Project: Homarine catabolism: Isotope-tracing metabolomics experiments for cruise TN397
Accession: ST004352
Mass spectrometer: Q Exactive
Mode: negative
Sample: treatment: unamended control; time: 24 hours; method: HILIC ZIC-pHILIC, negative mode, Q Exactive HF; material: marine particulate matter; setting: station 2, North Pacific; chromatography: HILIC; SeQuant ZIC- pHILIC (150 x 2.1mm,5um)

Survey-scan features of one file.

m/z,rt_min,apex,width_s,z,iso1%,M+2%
172.051,14.36,7.1e4,13,-,-,-
144.019,14.36,5.6e4,17,-,-,-
112.051,14.36,5.5e4,27,-,-,-
141.030,14.36,5.4e4,6,-,-,-
227.105,14.36,4.4e4,10,-,-,-
223.046,14.37,1.1e5,9,-,-,-
241.084,14.37,4.9e4,7,-,-,-
228.070,14.39,4.3e4,49,-,-,-
190.974,14.40,1.5e5,66,-,-,-
124.059,14.40,4.9e4,6,-,-,-
93.000,14.40,4.3e4,19,-,-,-
127.014,14.40,4.2e4,17,-,-,-
101.034,14.42,1.0e5,46,-,-,-
135.019,14.42,7.5e4,56,-,-,-
85.003,14.42,6.1e4,47,-,-,-
83.032,14.42,5.2e4,37,-,-,-
124.002,14.43,4.1e4,13,-,-,-
227.058,14.43,4.0e4,7,-,-,-
134.981,14.45,1.2e5,5,-,-,-
118.941,14.54,3.1e5,5,-,-,-
184.062,14.54,1.1e5,3,-,-,-
138.937,14.56,3.3e5,3,-,-,-
115.075,14.59,3.9e5,47,-,-,-
121.028,14.60,3.0e5,6,-,-,-
75.008,14.62,5.0e5,94,-,-,-
84.008,14.63,5.0e5,5,-,-,-
390.863,14.65,4.3e5,10,-,-,-
198.919,14.65,3.4e5,8,-,-,-
81.952,14.66,4.1e5,14,-,-,-
294.891,14.66,3.9e5,9,-,-,-
407.889,14.66,3.7e5,12,-,-,-
124.050,14.68,4.2e5,10,-,-,-
88.003,14.68,3.5e5,29,-,-,-
76.003,14.69,4.0e5,8,-,-,-
125.035,14.69,3.0e5,9,-,-,-
61.115,14.71,4.3e5,20,-,-,-
124.050,14.75,4.5e5,10,-,-,-
111.019,14.75,3.6e5,7,-,-,-
93.033,14.77,3.5e5,47,-,-,-
149.046,14.77,3.0e5,12,-,-,-
232.874,14.79,3.8e5,15,-,-,-
191.019,14.79,3.1e5,9,-,-,-
114.019,14.79,2.3e5,14,-,-,-
87.008,14.80,3.1e5,40,-,-,-
121.040,14.82,4.4e5,17,-,-,-
116.024,14.82,3.0e5,22,-,-,-
84.008,14.85,3.4e5,21,-,-,-
87.044,14.85,2.8e5,126,-,-,-
143.107,14.85,1.9e5,12,-,-,-
73.028,14.86,3.1e5,34,-,-,-
138.937,14.88,3.7e5,18,-,-,-
138.066,14.88,2.8e5,12,-,-,-
69.008,14.91,4.7e5,5,-,-,-
118.941,14.91,3.9e5,23,-,-,-
73.016,14.91,3.3e5,31,-,-,-
137.940,14.91,3.3e5,22,-,-,-
112.998,14.91,2.4e5,7,-,-,-
135.055,14.91,1.8e5,18,-,-,-
129.091,14.91,1.6e5,8,-,-,-
175.062,14.92,5.0e5,4,-,-,-
186.078,14.92,4.8e5,13,-,-,-
147.067,14.92,4.7e5,5,-,-,-
76.003,14.92,4.7e5,5,-,-,-
144.056,14.92,3.9e5,16,-,-,-
125.035,14.92,3.7e5,3,-,-,-
113.035,14.92,3.5e5,7,-,-,-
160.051,14.92,3.4e5,4,-,-,-
172.062,14.92,3.2e5,7,-,-,-
133.040,14.92,3.1e5,8,-,-,-
96.056,14.92,3.1e5,32,-,-,-
134.071,14.92,3.0e5,12,-,-,-
177.078,14.92,3.0e5,12,-,-,-
137.035,14.92,2.9e5,10,-,-,-
161.046,14.92,2.8e5,7,-,-,-
146.071,14.92,2.7e5,31,-,-,-
187.062,14.92,2.6e5,12,-,-,-
198.078,14.92,2.4e5,15,-,-,-
139.050,14.92,2.2e5,4,-,-,-
98.035,14.92,2.2e5,7,-,-,-
189.078,14.92,2.2e5,28,-,-,-
120.019,14.92,2.1e5,10,-,-,-
184.062,14.92,2.0e5,7,-,-,-
94.003,14.92,1.9e5,9,-,-,-
138.030,14.92,1.9e5,9,-,-,-
146.035,14.92,1.8e5,26,-,-,-
166.061,14.92,1.8e5,11,-,-,-
135.067,14.92,1.8e5,6,-,-,-
101.023,14.94,2.4e5,157,-,-,-
154.965,14.94,2.0e5,11,-,-,-
61.036,14.94,1.7e5,12,-,-,-
100.039,14.94,1.2e5,48,-,-,-
91.021,14.96,2.4e5,94,-,-,-
78.918,14.96,1.5e5,6,-,-,-
101.060,14.99,2.4e5,244,-,-,-
249.970,14.99,1.3e5,9,-,-,-
76.969,15.00,1.9e5,125,-,-,-
147.030,15.02,9.4e4,8,-,-,-
283.265,15.02,7.9e4,14,-,-,-
228.089,15.04,8.9e4,20,-,-,-
95.060,15.04,8.6e4,22,-,-,-
100.003,15.04,8.6e4,22,-,-,-
61.037,15.04,8.0e4,15,-,-,-
148.062,15.04,7.3e4,8,-,-,-
199.073,15.04,6.6e4,20,-,-,-
150.030,15.05,1.0e5,24,-,-,-
115.014,15.05,7.5e4,19,-,-,-
174.078,15.05,7.4e4,21,-,-,-
80.024,15.05,7.0e4,19,-,-,-
93.045,15.05,6.7e4,19,-,-,-
122.071,15.05,5.5e4,20,-,-,-
184.976,15.07,1.7e5,7,-,-,-
117.018,15.07,1.7e5,6,-,-,-
173.083,15.07,1.5e5,22,-,-,-
61.998,15.07,1.3e5,26,-,-,-
137.046,15.07,8.7e4,19,-,-,-
129.030,15.07,7.9e4,26,-,-,-
132.019,15.07,7.0e4,20,-,-,-
230.105,15.07,5.4e4,21,-,-,-
191.019,15.08,1.7e5,8,-,-,-
161.082,15.08,1.1e5,22,-,-,-
142.040,15.08,8.5e4,24,-,-,-
137.054,15.08,7.1e4,8,-,-,-
151.050,15.08,7.0e4,23,-,-,-
191.057,15.08,6.9e4,22,-,-,-
203.093,15.08,6.2e4,20,-,-,-
191.093,15.10,7.5e4,19,-,-,-
96.019,15.11,4.8e4,49,-,-,-
205.073,15.13,6.0e4,16,-,-,-
116.034,15.14,7.2e4,34,-,-,-
158.035,15.14,6.7e4,17,-,-,-
89.980,15.14,6.5e4,13,-,-,-
61.043,15.14,5.8e4,8,-,-,-
177.041,15.14,5.2e4,8,-,-,-
102.055,15.14,5.1e4,36,-,-,-
237.124,15.14,4.3e4,7,-,-,-
94.029,15.16,2.0e5,27,-,-,-
193.073,15.16,7.6e4,20,-,-,-
143.035,15.16,6.6e4,17,-,-,-
110.037,15.16,5.6e4,10,-,-,-
112.003,15.16,4.6e4,7,-,-,-
85.003,15.17,6.0e4,14,-,-,-
68.024,15.17,5.1e4,8,-,-,-
208.924,15.17,4.2e4,11,-,-,-
109.051,15.17,4.2e4,14,-,-,-
128.967,15.19,2.4e5,16,-,-,-
183.067,15.19,1.1e5,19,-,-,-
126.030,15.19,7.1e4,14,-,-,-
84.044,15.19,6.2e4,20,-,-,-
180.077,15.19,5.4e4,10,-,-,-
213.089,15.19,5.0e4,12,-,-,-
96.044,15.19,4.9e4,14,-,-,-
123.038,15.19,4.2e4,13,-,-,-
146.046,15.19,4.0e4,14,-,-,-
122.024,15.19,3.9e4,11,-,-,-
61.001,15.21,2.5e5,8,-,-,-
149.054,15.21,6.5e4,19,-,-,-
92.959,15.21,6.2e4,40,-,-,-
123.067,15.21,5.0e4,16,-,-,-
99.055,15.21,4.2e4,14,-,-,-
149.083,15.21,4.1e4,5,-,-,-
199.062,15.21,4.1e4,12,-,-,-
117.020,15.22,8.2e4,11,-,-,-
135.019,15.22,8.0e4,22,-,-,-
170.047,15.22,4.8e4,15,-,-,-
207.088,15.22,4.2e4,10,-,-,-
123.030,15.25,6.1e4,15,-,-,-
165.041,15.25,5.1e4,8,-,-,-
155.045,15.25,4.8e4,7,-,-,-
186.958,15.25,4.5e4,11,-,-,-
115.003,15.25,4.5e4,25,-,-,-
130.965,15.25,4.4e4,10,-,-,-
103.998,15.25,4.3e4,12,-,-,-
131.043,15.25,4.3e4,7,-,-,-
172.070,15.25,4.0e4,11,-,-,-
84.019,15.27,1.5e5,28,-,-,-
96.008,15.27,1.4e5,26,-,-,-
158.046,15.27,1.2e5,15,-,-,-
210.078,15.27,9.7e4,20,-,-,-
151.062,15.27,7.8e4,12,-,-,-
159.030,15.27,7.4e4,17,-,-,-
176.046,15.27,7.2e4,11,-,-,-
61.004,15.27,7.0e4,5,-,-,-
108.044,15.27,6.9e4,10,-,-,-
97.003,15.27,6.8e4,12,-,-,-
115.050,15.27,6.5e4,21,-,-,-
66.017,15.27,5.7e4,15,-,-,-
176.082,15.27,5.4e4,17,-,-,-
229.084,15.27,4.5e4,10,-,-,-
137.071,15.27,4.4e4,10,-,-,-
108.032,15.27,4.4e4,15,-,-,-
185.046,15.27,4.3e4,14,-,-,-
240.089,15.27,3.9e4,8,-,-,-
164.065,15.27,3.8e4,6,-,-,-
121.051,15.29,4.9e5,8,-,-,-
89.013,15.29,2.2e5,8,-,-,-
114.019,15.29,1.5e5,8,-,-,-
164.046,15.29,1.1e5,25,-,-,-
135.030,15.29,1.1e5,23,-,-,-
179.057,15.29,9.1e4,21,-,-,-
169.051,15.29,8.3e4,18,-,-,-
